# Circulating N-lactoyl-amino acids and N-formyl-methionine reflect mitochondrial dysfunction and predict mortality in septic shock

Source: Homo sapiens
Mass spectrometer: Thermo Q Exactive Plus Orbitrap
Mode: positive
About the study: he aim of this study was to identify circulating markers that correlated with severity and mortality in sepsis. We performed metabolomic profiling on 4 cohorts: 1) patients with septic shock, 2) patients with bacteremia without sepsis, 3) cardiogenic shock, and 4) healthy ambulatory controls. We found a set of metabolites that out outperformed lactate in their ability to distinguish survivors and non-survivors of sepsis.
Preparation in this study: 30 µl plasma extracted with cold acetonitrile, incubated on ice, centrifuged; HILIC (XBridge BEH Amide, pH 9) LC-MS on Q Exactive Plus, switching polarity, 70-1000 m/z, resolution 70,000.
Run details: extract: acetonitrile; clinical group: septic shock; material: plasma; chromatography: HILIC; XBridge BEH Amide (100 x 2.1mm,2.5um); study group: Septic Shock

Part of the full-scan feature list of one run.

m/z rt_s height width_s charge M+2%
247.140 422 2.6e5 6 - -
367.074 422 7.4e4 6 - -
284.172 422 7.3e4 9 - -
315.186 423 1.3e6 5 1 -
128.954 423 1.2e6 30 - -
291.155 423 3.7e5 5 1 -
219.134 423 2.0e5 14 - -
178.059 423 1.9e5 12 - -
297.176 423 1.8e5 5 - -
324.165 423 1.6e5 6 - -
84.081 423 1.4e5 37 - -
430.162 423 1.2e5 28 1 -
168.946 423 1.2e5 70 - -
255.047 423 1.1e5 20 - -
314.183 423 8.6e4 5 - -
155.043 423 7.7e4 17 - -
386.124 423 6.9e4 67 - -
263.013 424 7.0e5 11 1 9
278.987 424 3.1e5 9 - -
284.995 424 1.7e5 11 - -
281.049 424 1.2e5 36 - -
306.977 424 7.3e4 13 - -
322.077 425 1.4e5 6 - -
396.101 425 9.4e4 9 - -
344.059 425 8.3e4 5 - -
242.090 427 7.9e4 11 - -
504.180 427 6.7e4 5 - -
226.116 428 2.5e5 11 1 -
196.010 428 1.7e5 11 - -
209.096 428 9.4e4 18 - -
233.150 429 5.2e5 6 1 31
109.060 429 1.4e5 47 - -
261.031 429 1.0e5 9 - -
266.161 429 6.9e4 9 - -
223.075 430 1.2e6 10 1 4
204.134 430 6.9e5 10 1 -
245.057 430 3.2e5 10 1 -
93.065 430 2.6e5 109 - -
120.066 430 2.5e5 47 - -
148.061 430 1.5e5 61 - -
120.011 430 1.4e5 29 - -
133.061 430 1.3e5 69 - -
88.022 430 9.4e4 16 - -
166.086 430 8.9e4 34 - -
225.124 430 8.8e4 8 - -
106.050 430 8.5e4 45 - -
192.033 430 8.1e4 34 - -
144.102 430 7.6e4 13 - -
134.027 430 7.5e4 11 - -
80.523 430 7.3e4 10 - -
735.714 432 9.0e4 11 2 -
403.164 433 2.6e5 9 1 -
302.135 433 2.0e5 18 1 -
205.118 433 1.7e5 9 - -
196.118 434 1.2e6 11 1 -
276.156 434 3.1e5 9 - -
182.081 434 7.9e4 66 - -
925.267 434 7.4e4 14 2 -
258.145 435 1.2e5 5 - -
318.202 438 1.7e5 6 - -
290.171 438 1.1e5 6 - -
184.073 440 8.0e5 16 1 -
289.133 440 1.5e5 10 - -
993.278 440 8.9e4 12 2 -
304.187 440 7.4e4 6 - -
75.055 442 4.4e5 47 - -
304.162 442 4.3e5 7 1 -
279.155 443 1.2e5 11 - -
290.146 443 6.7e4 7 - -
85.040 444 1.7e5 448 - -
215.016 444 1.1e5 39 - -
288.167 444 7.8e4 9 - -
262.140 447 1.6e5 9 - -
315.065 448 2.8e5 17 - -
337.142 448 2.2e5 31 - -
223.045 448 1.0e5 29 - -
457.022 448 6.2e4 50 - -
114.091 449 5.0e5 80 - -
226.905 450 7.0e4 66 - -
172.108 452 1.2e5 10 - -
188.116 453 2.6e5 7 2 -
375.224 453 8.1e4 6 - -
71.060 453 6.4e4 14 - -
128.954 454 1.0e6 13 - -
204.148 454 5.3e5 11 1 -
317.056 454 3.2e5 259 - -
158.129 454 1.6e5 13 - -
244.166 454 1.0e5 14 - -
164.921 454 7.7e4 68 - -
192.050 454 7.4e4 49 - -
70.065 455 8.6e4 14 - -
214.032 459 1.8e5 44 - -
219.048 459 8.9e4 68 - -
242.642 460 8.4e4 9 2 -
399.145 463 2.1e5 24 1 -
164.930 464 5.6e5 39 - -
144.928 464 3.0e5 69 - -
262.907 464 1.9e5 39 - -
313.121 466 1.3e5 9 2 -
186.912 467 1.6e5 64 - -
188.140 468 7.2e5 9 1 17
180.904 468 1.5e5 48 - -
317.219 468 7.1e4 9 - -
239.002 469 9.7e4 21 - -
128.954 471 1.1e6 19 - -
174.124 471 2.8e5 14 - -
284.889 471 7.9e4 48 - -
122.081 475 1.3e6 74 - -
220.926 475 1.7e5 34 - -
236.998 475 7.3e4 74 - -
242.908 475 7.2e4 36 - -
221.150 475 6.5e4 12 - -
142.948 476 9.0e5 49 - -
204.134 476 1.1e5 9 - -
218.150 479 2.0e5 16 - -
389.973 479 9.5e4 54 - -
300.892 479 6.2e4 29 - -
70.065 480 3.7e5 5 - -
127.098 480 3.3e5 4 - -
175.040 481 7.9e4 15 - -
128.954 482 7.1e5 6 - -
75.055 482 5.6e5 31 - -
88.076 482 5.5e5 80 1 -
130.086 482 1.4e5 27 - -
177.126 482 8.3e4 15 - -
197.101 483 1.0e6 10 1 -
127.098 483 9.7e5 10 1 -
219.083 483 3.3e5 9 - -
175.107 483 2.1e5 16 - -
112.087 483 1.9e5 11 - -
213.075 483 1.6e5 11 - -
133.101 483 1.5e5 12 - -
116.074 483 1.5e5 7 - -
85.076 483 1.5e5 20 - -
145.108 483 1.4e5 9 - -
175.136 483 9.4e4 11 - -
175.134 483 9.1e4 14 - -
297.020 483 9.1e4 12 - -
235.057 483 7.6e4 9 - -
133.104 483 7.1e4 20 - -
146.081 483 6.6e4 201 - -
175.099 483 6.6e4 6 - -
155.079 485 5.4e5 27 1 -
177.061 485 3.4e5 22 - -
295.078 485 1.0e5 10 - -
217.054 485 8.1e4 12 - -
84.081 486 1.2e6 4 - -
122.081 486 7.6e5 10 - -
158.093 486 6.4e5 10 1 -
80.050 486 3.7e5 14 - -
118.123 486 2.9e5 86 - -
123.594 486 1.5e5 6 - -
275.038 486 1.3e5 11 - -
98.060 486 9.4e4 35 - -
114.103 486 7.4e4 17 - -
134.101 487 8.9e5 36 1 -
191.139 487 8.1e5 13 1 -
70.065 487 5.9e5 21 1 -
252.134 487 2.6e5 9 1 -
349.230 487 1.8e5 11 - -
114.055 487 1.5e5 48 - -
97.076 487 1.3e5 46 - -
157.108 487 1.1e5 12 - -
345.148 487 9.3e4 15 - -
176.390 487 6.5e4 15 - -
365.188 487 6.2e4 10 - -
99.092 488 3.2e5 20 1 -
128.071 488 3.2e5 25 - -
175.196 488 1.8e5 5 - -
175.145 488 1.5e5 11 - -
85.065 488 9.5e4 5 - -
103.095 488 7.2e4 18 - -
191.077 490 1.1e6 19 1 -
129.102 490 5.4e5 6 1 29
98.097 490 2.8e5 12 - -
183.110 490 2.0e5 11 - -
311.035 490 1.9e5 20 - -
170.098 490 1.3e5 16 - -
116.107 490 1.2e5 7 - -
279.203 490 1.0e5 14 - -
293.218 490 9.8e4 12 - -
175.092 490 9.4e4 14 - -
337.182 490 7.5e4 11 - -
189.150 491 2.8e5 9 - -
189.167 491 2.0e5 11 - -
148.110 491 1.7e5 17 - -
175.042 491 1.1e5 17 - -
162.126 491 1.1e5 10 - -
113.107 491 8.4e4 14 - -
205.092 491 7.9e4 10 - -
112.076 491 7.8e4 14 - -
101.107 491 6.2e4 17 - -
116.090 492 1.7e5 35 - -
74.024 492 1.1e5 20 - -
129.102 493 5.2e5 12 - -
190.157 493 3.1e5 10 - -
289.053 493 2.4e5 20 1 -
359.164 493 1.8e5 12 - -
144.138 493 1.6e5 11 - -
207.051 493 1.5e5 16 - -
327.009 493 9.1e4 22 - -
130.082 493 7.0e4 10 - -
185.069 495 2.1e5 16 - -
147.119 495 1.5e5 16 - -
492.114 495 1.2e5 24 - -
171.053 495 1.0e5 22 - -
133.103 495 9.4e4 40 - -
273.080 495 8.8e4 22 - -
130.091 495 8.5e4 14 - -
116.075 495 8.3e4 5 - -
149.117 495 7.9e4 22 - -
117.102 495 7.7e4 19 - -
118.086 496 1.5e6 10 - -
179.128 496 7.8e5 10 2 -
357.250 496 5.5e5 10 1 -
260.197 496 5.2e5 9 1 -
147.107 496 1.3e5 16 - -
514.097 496 1.1e5 24 1 -
116.107 496 9.4e4 15 - -
102.091 497 1.2e6 26 - -
100.076 497 2.2e5 44 - -
134.094 497 9.9e4 24 - -
231.069 497 7.8e4 25 - -
144.102 498 3.3e5 10 - -
116.067 501 8.0e4 32 - -
133.092 502 9.9e4 16 - -
133.093 504 8.5e4 14 - -
186.912 504 8.0e4 199 - -
144.982 506 2.5e5 266 - -
158.922 506 1.0e5 289 - -
116.075 506 8.1e4 18 - -
116.067 506 7.4e4 10 - -
128.954 507 6.4e5 15 - -
146.980 507 1.1e5 267 - -
163.108 507 9.7e4 33 - -
99.067 507 8.9e4 354 - -
309.166 508 6.9e4 28 - -
130.123 513 7.9e4 11 - -
176.141 515 8.6e4 11 - -
197.126 515 6.2e4 9 - -
156.077 516 1.0e6 8 - -
128.954 517 6.5e5 23 - -
110.071 522 2.3e5 155 - -
298.188 527 6.3e5 13 1 -
325.161 531 7.8e4 32 - -
128.954 536 5.2e5 6 - -
115.050 536 8.3e4 503 - -
159.149 539 1.5e5 29 - -
344.014 545 1.8e5 61 - -
302.020 545 1.2e5 59 1 -
315.099 545 9.3e4 72 - -
363.036 545 6.6e4 54 - -
219.048 546 7.1e4 132 - -
389.973 548 3.7e5 80 1 -
177.087 548 3.5e5 116 1 -
317.085 548 2.2e5 52 1 -
189.087 548 1.5e5 88 - -
487.950 548 1.5e5 77 - -
120.066 548 7.9e4 123 - -
148.061 548 7.5e4 95 - -
509.932 548 7.1e4 67 - -
235.093 549 7.2e5 77 - -
104.071 549 4.0e5 501 - -
214.032 550 2.0e5 110 - -
315.095 550 6.9e4 41 - -
465.968 552 2.2e5 76 1 -
324.002 552 6.8e4 79 - -
367.991 553 8.0e5 74 1 -
128.954 553 5.7e5 17 - -
331.054 553 3.1e5 59 - -
276.196 553 8.0e4 202 - -
206.152 553 7.4e4 23 2 -
236.096 553 6.2e4 52 - -
122.081 554 1.5e6 305 - -
443.986 554 1.6e5 72 - -
383.965 554 1.1e5 61 - -
405.947 554 9.2e4 78 - -
89.035 561 1.3e5 407 - -
128.954 564 5.9e5 10 - -
128.954 572 6.0e5 8 - -
132.077 583 8.5e4 14 - -
132.077 589 8.1e4 30 - -
175.119 594 1.3e6 14 - -
175.119 610 1.1e6 10 - -
339.038 610 1.0e5 172 1 -
242.908 611 8.3e4 182 - -
175.119 623 9.3e5 59 - -
128.954 623 7.8e5 158 - -
142.948 627 7.5e5 5 - -
142.948 632 7.5e5 10 - -
114.066 632 2.3e5 31 1 -
144.928 640 2.2e5 232 - -
116.071 644 7.9e5 88 - -
104.992 644 1.1e5 274 - -
142.948 661 7.7e5 76 - -
118.086 671 1.5e6 158 - -
220.926 671 3.3e5 229 - -
114.066 671 2.1e5 17 - -
300.892 671 1.0e5 195 - -
156.077 681 3.9e5 100 - -
262.907 681 1.5e5 256 - -
340.884 682 6.2e4 178 - -
114.066 688 1.9e5 20 - -
114.066 702 1.9e5 5 - -
114.066 708 1.9e5 8 - -
142.948 720 6.3e5 70 - -
114.066 725 1.9e5 16 - -
114.066 744 1.8e5 11 - -
188.176 745 1.0e5 54 - -
215.016 754 2.3e5 152 - -
114.066 754 1.6e5 8 - -
368.999 768 8.8e4 128 - -
347.017 771 2.1e5 124 - -
106.069 782 7.0e4 182 - -
203.053 790 8.7e4 103 - -
198.944 798 2.1e5 129 - -
176.962 819 1.9e5 133 - -
118.086 820 1.2e6 32 - -
144.066 834 7.5e4 494 - -
118.086 835 1.2e6 7 - -
119.086 835 1.8e5 164 - -
224.965 835 1.1e5 71 - -
209.990 835 9.7e4 74 - -
180.087 836 9.5e4 208 - -
214.090 838 2.5e5 112 1 -
208.991 839 1.0e6 74 - -
161.024 839 3.9e5 61 1 4
254.975 839 3.2e5 73 - -
135.081 839 1.9e5 161 - -
274.932 839 1.3e5 75 - -
126.055 839 1.2e5 174 - -
168.998 839 9.0e4 61 - -
174.973 839 8.7e4 63 - -
290.906 839 7.9e4 63 - -
124.039 839 6.9e4 255 - -
210.988 839 6.6e4 74 - -
84.045 840 3.7e5 200 - -
100.039 840 7.6e4 479 - -
88.058 843 1.0e5 117 - -
240.998 844 7.8e4 61 - -
317.172 847 6.4e4 12 - -
118.086 848 1.4e6 61 - -
239.002 848 1.3e6 80 - -
318.939 848 1.6e5 58 - -
295.191 848 1.6e5 5 - -
313.983 848 1.4e5 44 1 -
199.009 848 1.3e5 65 - -
240.000 848 1.1e5 86 - -
340.248 848 6.6e4 7 - -
231.066 849 3.3e5 37 1 -
189.058 849 2.6e5 41 1 -
191.074 849 2.6e5 42 1 -
165.022 849 1.2e5 29 - -
382.200 849 1.1e5 89 1 -
167.037 849 7.4e4 33 - -
409.200 849 7.3e4 66 - -
229.051 851 4.3e5 17 1 -
194.118 851 4.0e5 14 1 -
134.118 851 9.5e4 24 - -
259.061 851 8.2e4 73 - -
245.024 851 7.2e4 26 - -
155.974 852 3.0e5 9 - -
157.975 852 1.4e5 67 - -
175.985 852 1.1e5 82 - -
173.985 852 1.0e5 9 - -
299.258 852 6.9e4 5 - -
199.001 853 2.5e5 12 - -
197.001 853 2.0e5 9 - -
200.997 853 1.0e5 13 - -
112.051 853 8.4e4 415 - -
185.081 853 7.8e4 16 - -
172.133 855 1.8e5 8 - -
217.107 855 1.1e5 12 - -
126.066 855 9.9e4 33 - -
241.070 855 9.5e4 12 - -
109.101 855 6.6e4 13 - -
186.149 855 6.5e4 7 - -
223.064 855 6.5e4 10 - -
276.196 856 1.3e6 7 1 -
339.264 856 2.6e5 7 1 -
122.071 856 2.1e5 12 - -
316.189 856 1.4e5 7 - -
200.165 856 9.7e4 7 - -
108.056 856 7.2e4 18 - -
220.133 856 6.9e4 7 - -
120.056 857 2.5e5 17 - -
329.005 857 1.6e5 7 - -
327.008 857 1.5e5 7 - -
214.180 857 1.4e5 7 - -
128.107 857 1.0e5 60 - -
399.251 857 8.3e4 7 - -
143.118 857 6.7e4 12 - -
294.207 857 6.6e4 7 - -
149.082 857 6.5e4 17 - -
228.196 859 3.0e5 7 1 -
415.212 859 1.3e5 7 1 -
134.071 859 1.3e5 16 - -
432.238 859 1.0e5 7 - -
174.078 859 9.9e4 12 - -
158.154 859 6.4e4 8 - -
